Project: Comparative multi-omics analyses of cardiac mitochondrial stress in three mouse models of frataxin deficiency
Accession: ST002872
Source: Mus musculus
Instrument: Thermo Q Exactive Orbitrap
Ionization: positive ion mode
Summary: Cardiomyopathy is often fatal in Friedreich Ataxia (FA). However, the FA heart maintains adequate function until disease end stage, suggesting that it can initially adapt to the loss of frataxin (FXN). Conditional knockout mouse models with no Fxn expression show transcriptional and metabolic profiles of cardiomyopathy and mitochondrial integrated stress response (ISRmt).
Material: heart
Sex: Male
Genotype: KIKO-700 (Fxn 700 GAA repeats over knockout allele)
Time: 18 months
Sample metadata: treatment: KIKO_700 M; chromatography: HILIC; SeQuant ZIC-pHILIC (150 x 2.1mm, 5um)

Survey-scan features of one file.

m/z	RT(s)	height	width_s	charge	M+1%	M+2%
204.123	619	2.5e5	18	-	-	-
157.074	619	1.6e5	13	-	-	-
230.140	619	9.7e4	18	-	-	-
337.100	619	9.2e4	7	-	-	-
158.165	619	7.9e4	10	-	-	-
100.039	619	6.0e4	10	-	-	-
119.061	619	5.7e4	9	-	-	-
106.086	619	5.5e4	11	-	-	-
758.221	619	5.5e4	16	-	-	-
198.113	619	5.4e4	13	-	-	-
112.087	619	5.1e4	6	-	-	-
163.050	619	5.0e4	12	-	-	-
513.126	619	5.0e4	5	-	-	-
172.170	619	4.9e4	13	-	-	-
169.097	619	4.4e4	10	-	-	-
264.108	619	3.8e4	6	-	-	-
113.035	619	3.6e4	6	-	-	-
465.100	621	1.9e5	5	-	-	-
114.071	621	1.7e5	15	-	-	-
246.181	621	1.6e5	11	-	-	-
92.017	621	1.0e5	11	-	-	-
360.056	621	7.7e4	5	-	-	-
140.082	621	7.1e4	11	-	-	-
165.114	621	6.7e4	6	-	-	-
322.107	621	6.0e4	7	-	-	-
252.144	621	5.9e4	17	-	-	-
144.982	621	5.6e4	10	-	-	-
149.060	621	4.8e4	9	-	-	-
296.116	621	4.2e4	6	-	-	-
308.091	621	4.2e4	7	-	-	-
610.184	621	3.9e4	11	-	-	-
172.116	621	3.6e4	6	-	-	-
186.034	621	3.4e4	12	-	-	-
610.086	622	2.9e5	10	-	-	-
108.011	622	2.8e5	4	-	-	-
735.101	622	1.5e5	7	-	-	-
185.056	622	1.2e5	11	-	-	-
860.115	622	1.1e5	6	-	-	-
189.123	622	9.6e4	10	-	-	-
985.130	622	8.7e4	4	-	-	-
487.067	622	8.7e4	7	-	-	-
184.097	622	7.1e4	12	-	-	-
127.050	622	6.2e4	13	-	-	-
358.197	622	6.0e4	9	-	-	-
161.071	622	5.6e4	11	-	-	-
136.021	622	5.2e4	11	-	-	-
230.187	622	4.9e4	10	-	-	-
237.038	622	3.8e4	7	-	-	-
128.082	622	3.6e4	10	-	-	-
225.196	622	3.1e4	10	-	-	-
167.082	623	8.5e4	6	-	-	-
249.110	623	8.4e4	8	-	-	-
198.124	623	8.0e4	10	-	-	-
199.119	623	5.7e4	8	-	-	-
536.166	623	5.5e4	12	-	-	-
759.223	623	5.1e4	5	-	-	-
956.642	623	5.0e4	5	-	-	-
74.096	624	3.1e5	40	-	-	-
287.049	624	1.5e5	8	-	-	-
229.228	624	1.3e5	53	-	-	-
768.624	624	9.4e4	13	-	-	-
831.629	624	9.4e4	7	-	-	-
259.092	624	7.3e4	5	-	-	-
120.081	624	5.0e4	7	-	-	-
230.045	626	3.0e5	26	-	-	-
172.153	626	1.9e5	445	-	-	-
395.025	626	1.7e5	10	-	-	-
389.345	626	1.3e5	6	-	-	-
190.108	626	1.2e5	15	-	-	-
103.087	626	8.4e4	28	-	-	-
304.175	626	8.1e4	33	-	-	-
379.050	626	7.9e4	9	-	-	-
252.108	626	7.4e4	8	-	-	-
167.055	627	2.3e5	8	-	-	-
413.998	627	2.0e5	23	-	-	-
349.118	627	1.8e5	12	-	-	-
130.061	627	1.6e5	47	-	-	-
176.092	627	1.4e5	16	-	-	-
270.010	627	1.4e5	7	-	-	-
955.644	627	1.3e5	6	-	-	-
688.589	627	1.3e5	9	-	-	-
884.624	627	1.1e5	9	-	-	-
144.066	627	1.1e5	18	-	-	-
705.615	627	9.7e4	13	-	-	-
204.996	627	5.4e4	10	-	-	-
130.022	628	1.8e5	17	-	-	-
823.116	628	1.7e5	6	-	-	-
830.630	628	1.6e5	11	-	-	-
130.086	628	1.5e5	12	-	-	-
947.131	628	1.2e5	6	-	-	-
131.163	628	9.1e4	17	-	-	-
697.102	629	3.6e5	9	1	49	-
128.013	629	2.0e5	7	-	-	-
189.031	629	2.0e5	23	-	-	-
447.347	629	1.9e5	7	-	-	-
314.033	629	1.6e5	12	-	-	-
273.019	629	1.4e5	13	-	-	-
124.059	629	1.4e5	6	-	-	-
345.078	629	7.3e4	14	-	-	-
215.158	629	6.9e4	9	-	-	-
504.064	630	3.5e5	12	-	-	-
330.010	630	2.7e5	21	-	-	-
395.074	630	2.3e5	12	-	-	-
239.081	630	2.3e5	9	-	-	-
144.046	630	1.8e5	15	-	-	-
144.048	630	1.5e5	19	-	-	-
114.055	630	1.4e5	21	-	-	-
697.603	630	7.7e4	13	-	-	-
149.038	631	3.2e5	15	-	-	-
168.048	631	3.0e5	16	-	-	-
630.074	631	2.2e5	12	-	-	-
505.058	631	1.9e5	15	-	-	-
128.107	631	1.4e5	31	-	-	-
770.118	631	1.4e5	12	-	-	-
813.602	631	8.2e4	11	-	-	-
128.045	633	1.8e5	36	-	-	-
260.135	633	1.8e5	7	-	-	-
292.139	633	8.4e4	6	-	-	-
446.187	633	6.3e4	17	-	-	-
167.043	634	2.6e5	13	-	-	-
215.066	634	1.7e5	7	-	-	-
190.119	634	1.5e5	15	-	-	-
380.042	634	6.2e4	11	-	-	-
85.048	635	1.6e5	14	-	-	-
255.028	635	1.5e5	8	-	-	-
112.039	635	1.4e5	12	-	-	-
216.063	636	3.5e5	14	-	-	-
543.175	636	2.1e5	12	-	-	-
174.128	636	1.8e5	69	-	-	-
105.074	636	1.8e5	18	-	-	-
122.096	636	1.2e5	26	-	-	-
398.021	636	8.5e4	23	-	-	-
960.174	636	6.4e4	9	2	76	-
74.023	636	5.8e4	8	-	-	-
71.902	636	5.5e4	11	-	-	-
75.031	636	5.1e4	8	-	-	-
74.096	637	3.5e5	417	-	-	-
126.054	637	1.6e5	13	-	-	-
171.095	637	1.4e5	47	-	-	-
114.062	637	1.4e5	9	-	-	-
86.060	638	3.1e5	18	-	-	-
114.070	638	2.3e5	13	-	-	-
152.071	638	1.8e5	18	-	-	-
147.038	638	1.1e5	12	-	-	-
959.670	638	1.1e5	11	1	43	-
668.190	638	6.1e4	11	-	-	-
147.091	640	2.9e5	7	-	-	-
213.142	640	2.5e5	26	-	-	-
195.032	640	1.1e5	19	-	-	-
80.049	640	1.0e5	38	-	-	-
179.064	640	9.9e4	29	-	-	-
161.071	640	8.8e4	17	-	-	-
202.123	641	2.7e5	88	-	-	-
918.218	641	9.4e4	5	-	-	-
267.077	641	8.3e4	12	-	-	-
136.076	641	7.9e4	30	-	-	-
574.096	642	2.1e5	10	-	-	-
126.055	642	1.9e5	5	-	-	-
310.038	642	1.3e5	17	-	-	-
169.080	642	9.6e4	17	-	-	-
167.082	642	9.3e4	27	-	-	-
279.093	642	8.4e4	34	-	-	-
793.205	642	8.2e4	5	-	-	-
97.076	642	7.9e4	6	-	-	-
213.160	642	7.7e4	40	-	-	-
241.227	642	6.8e4	36	-	-	-
102.074	642	6.7e4	9	-	-	-
124.087	643	3.3e5	46	-	-	-
82.053	643	2.2e5	169	-	-	-
87.044	643	2.1e5	19	-	-	-
810.133	643	1.3e5	12	-	-	-
99.055	643	1.2e5	55	-	-	-
392.288	643	1.2e5	166	-	-	-
310.114	643	1.0e5	7	-	-	-
775.075	643	1.0e5	6	-	-	-
190.050	643	8.6e4	41	-	-	-
358.197	643	8.1e4	14	-	-	-
294.061	643	6.5e4	8	-	-	-
544.103	644	1.4e5	7	-	-	-
794.132	644	1.1e5	6	-	-	-
180.045	644	1.0e5	19	-	-	-
125.107	644	1.0e5	410	-	-	-
184.097	644	9.9e4	16	-	-	-
508.105	644	9.2e4	8	-	-	-
419.088	644	8.0e4	6	-	-	-
120.056	644	7.5e4	35	-	-	-
774.078	644	6.8e4	5	-	-	-
140.034	644	5.3e4	28	-	-	-
163.050	644	5.2e4	16	-	-	-
399.347	644	4.4e4	8	-	-	-
358.209	644	4.2e4	8	-	-	-
245.107	644	4.2e4	10	-	-	-
154.134	646	1.6e5	12	-	-	-
155.082	646	1.0e5	410	-	-	-
160.133	646	9.2e4	24	-	-	-
273.108	646	9.0e4	12	-	-	-
200.023	646	8.3e4	110	-	-	-
106.086	646	7.9e4	26	-	-	-
435.053	646	6.7e4	7	-	-	-
333.177	646	6.3e4	12	-	-	-
229.067	646	5.9e4	8	-	-	-
201.124	646	4.8e4	6	-	-	-
227.125	646	4.7e4	6	-	-	-
119.060	646	4.6e4	18	-	-	-
73.789	647	3.1e5	7	-	-	-
204.123	647	2.0e5	30	-	-	-
201.054	647	1.8e5	10	-	-	-
291.119	647	1.6e5	15	-	-	-
229.155	647	1.6e5	30	-	-	-
304.150	647	1.5e5	10	-	-	-
140.002	647	1.3e5	84	-	-	-
225.054	647	1.2e5	11	-	-	-
230.140	647	1.1e5	115	-	-	-
291.155	647	9.4e4	9	-	-	-
186.088	647	8.8e4	15	-	-	-
166.052	647	7.3e4	7	-	-	-
273.018	647	7.0e4	5	-	-	-
333.086	647	6.4e4	10	-	-	-
100.039	647	6.1e4	33	-	-	-
157.134	647	5.9e4	28	-	-	-
166.098	647	5.8e4	24	-	-	-
296.098	647	4.9e4	9	-	-	-
362.166	647	4.3e4	9	-	-	-
166.054	647	4.1e4	6	-	-	-
914.147	648	2.7e5	7	1	35	-
367.121	648	2.0e5	12	-	-	-
231.109	648	1.9e5	9	-	-	-
203.114	648	1.7e5	12	-	-	-
247.129	648	1.6e5	11	-	-	-
387.199	648	1.3e5	12	-	-	-
169.986	648	1.2e5	15	-	-	-
187.072	648	9.1e4	12	-	-	-
164.128	648	8.9e4	24	-	-	-
258.075	648	7.6e4	11	-	-	-
157.074	648	7.4e4	16	-	-	-
183.087	648	7.0e4	9	-	-	-
215.158	648	6.0e4	33	-	-	-
345.140	648	5.3e4	10	-	-	-
178.123	648	5.1e4	12	-	-	-
120.081	648	4.9e4	17	-	-	-
157.097	648	4.8e4	13	-	-	-
113.035	648	4.4e4	10	-	-	-
147.094	648	4.3e4	12	-	-	-
124.024	648	4.3e4	22	-	-	-
264.050	648	4.2e4	7	-	-	-
191.082	648	3.7e4	9	-	-	-
258.110	649	3.2e5	18	-	-	-
811.113	649	2.6e5	11	1	27	-
170.092	649	1.8e5	24	-	-	-
170.058	649	1.6e5	12	-	-	-
288.119	649	1.5e5	15	-	-	-
382.172	649	1.4e5	13	-	-	-
358.164	649	1.3e5	16	-	-	-
936.127	649	1.1e5	6	-	-	-
212.082	649	8.2e4	14	-	-	-
114.072	649	7.2e4	11	-	-	-
127.062	649	6.6e4	26	-	-	-
186.185	649	6.4e4	27	-	-	-
219.098	649	5.3e4	10	-	-	-
172.170	649	4.9e4	23	-	-	-
115.050	649	4.8e4	27	-	-	-
144.139	649	4.1e4	7	-	-	-
199.108	649	3.4e4	26	-	-	-
304.096	651	1.1e5	9	-	-	-
132.082	651	1.0e5	20	-	-	-
157.061	651	9.2e4	14	-	-	-
168.077	651	9.2e4	33	-	-	-
132.071	651	8.9e4	6	-	-	-
158.165	651	7.2e4	16	-	-	-
252.144	651	6.7e4	35	-	-	-
124.076	651	6.6e4	29	-	-	-
182.081	651	5.3e4	138	-	-	-
152.049	651	5.1e4	11	-	-	-
337.197	651	4.0e4	10	-	-	-
189.087	651	3.1e4	12	-	-	-
134.064	652	3.3e5	12	-	-	-
116.034	652	2.4e5	12	-	-	-
227.126	652	1.3e5	5	-	-	-
73.901	652	1.2e5	11	-	-	-
114.070	652	1.1e5	24	-	-	-
368.157	652	1.0e5	13	-	-	-
145.097	652	7.6e4	10	-	-	-
152.082	652	7.2e4	408	-	-	-
131.118	652	7.0e4	29	-	-	-
213.094	652	6.6e4	15	-	-	-
162.076	652	6.2e4	12	-	-	-
134.058	652	6.1e4	11	-	-	-
72.081	652	6.0e4	28	-	-	-
185.092	652	5.5e4	23	-	-	-
87.055	653	2.9e5	11	-	-	-
161.128	653	2.7e5	15	-	-	-
542.069	653	2.6e5	12	1	14	-
349.118	653	2.1e5	21	-	-	-
231.098	653	1.9e5	20	-	-	-
228.098	653	1.5e5	11	-	-	-
233.113	653	1.4e5	11	-	-	-
401.215	653	1.0e5	12	-	-	-
198.011	653	9.8e4	18	-	-	-
329.193	653	9.3e4	14	-	-	-
230.096	653	8.5e4	16	-	-	-
172.116	653	6.5e4	26	-	-	-
683.091	653	5.8e4	9	2	75	-
119.061	653	5.5e4	23	-	-	-
262.103	653	5.2e4	6	-	-	-
177.025	653	4.4e4	9	-	-	-
177.066	653	4.4e4	27	-	-	-
112.087	653	4.3e4	23	-	-	-
320.128	653	4.2e4	9	-	-	-
210.076	653	3.7e4	16	-	-	-
168.069	653	3.7e4	9	-	-	-
266.124	654	3.6e5	16	1	13	-
198.089	654	2.7e5	13	-	-	-
73.788	654	2.6e5	11	-	-	-
675.103	654	1.2e5	12	2	87	-
204.134	654	1.1e5	15	-	-	-
276.067	654	1.0e5	10	-	-	-
163.071	654	9.8e4	11	-	-	-
351.536	654	7.4e4	9	-	-	-
737.614	654	7.3e4	10	-	-	-
122.077	654	6.3e4	21	-	-	-
245.113	654	6.2e4	18	-	-	-
329.149	654	6.2e4	10	-	-	-
154.017	654	5.8e4	10	-	-	-
172.072	654	5.1e4	14	-	-	-
435.161	654	3.7e4	15	-	-	-
163.087	654	3.7e4	24	-	-	-
182.093	654	3.7e4	10	-	-	-
338.156	655	3.3e5	12	1	14	-
210.088	655	3.2e5	10	-	-	-
155.043	655	1.5e5	14	-	-	-
234.077	655	1.1e5	15	-	-	-
181.108	655	1.1e5	11	-	-	-
212.085	655	1.1e5	11	-	-	-
228.111	655	9.7e4	11	-	-	-
879.173	655	9.5e4	7	-	-	-
246.156	655	8.7e4	11	-	-	-
158.081	655	7.9e4	29	-	-	-
371.551	655	7.2e4	9	-	-	-
223.058	655	6.8e4	23	-	-	-
199.057	655	6.3e4	12	-	-	-
175.108	655	6.3e4	20	-	-	-
708.080	655	5.6e4	7	-	-	-
364.118	655	5.3e4	12	-	-	-
154.061	655	4.8e4	21	-	-	-
207.078	655	4.5e4	16	-	-	-
235.051	655	4.3e4	7	-	-	-
180.077	655	3.9e4	15	-	-	-
159.100	655	3.8e4	21	-	-	-
148.061	657	2.2e5	13	-	-	-
342.073	657	1.2e5	6	-	-	-
365.106	657	1.2e5	10	-	-	-
249.096	657	9.9e4	9	-	-	-
164.082	657	9.5e4	18	-	-	-
214.099	657	8.6e4	16	-	-	-
246.080	657	7.5e4	13	-	-	-
244.166	657	7.3e4	15	-	-	-
76.041	657	7.1e4	11	-	-	-
82.048	657	6.8e4	24	-	-	-
215.094	657	6.7e4	12	-	-	-
234.087	657	6.6e4	16	-	-	-
241.155	657	6.3e4	18	-	-	-
346.161	657	6.0e4	11	-	-	-
116.143	657	5.9e4	23	-	-	-
77.036	657	5.4e4	11	-	-	-
373.172	657	5.1e4	13	-	-	-
209.104	657	4.7e4	12	-	-	-
438.202	657	4.3e4	7	-	-	-
161.092	657	4.3e4	20	-	-	-
220.040	657	3.8e4	12	-	-	-
290.135	657	3.4e4	22	-	-	-
118.065	657	2.8e4	23	-	-	-
238.045	658	2.6e5	9	-	-	-
676.105	658	8.0e4	11	-	-	-
198.053	658	7.2e4	15	-	-	-
302.135	658	7.1e4	17	-	-	-
227.126	658	6.2e4	6	-	-	-
124.052	658	5.3e4	12	-	-	-
154.086	658	3.2e4	39	-	-	-
359.193	659	2.2e5	13	1	19	-
272.172	659	2.0e5	11	-	-	-
333.169	659	1.8e5	15	-	-	-
269.115	659	1.8e5	10	-	-	-
637.136	659	1.8e5	7	-	-	-
150.076	659	1.0e5	11	-	-	-
323.145	659	8.8e4	12	-	-	-
495.068	659	8.1e4	5	-	-	-
270.148	659	7.9e4	16	-	-	-
175.119	659	7.4e4	14	-	-	-
122.086	659	6.6e4	15	-	-	-
315.239	659	5.9e4	12	-	-	-
309.166	659	5.5e4	13	-	-	-
147.056	659	4.9e4	13	-	-	-
301.187	659	4.4e4	9	-	-	-
143.118	659	4.1e4	6	-	-	-
192.066	659	3.2e4	9	-	-	-
420.332	659	2.9e4	16	-	-	-
537.223	660	2.4e5	11	1	26	-
250.093	660	1.5e5	16	-	-	-
688.116	660	1.5e5	10	-	-	-
392.034	660	1.2e5	6	-	-	-
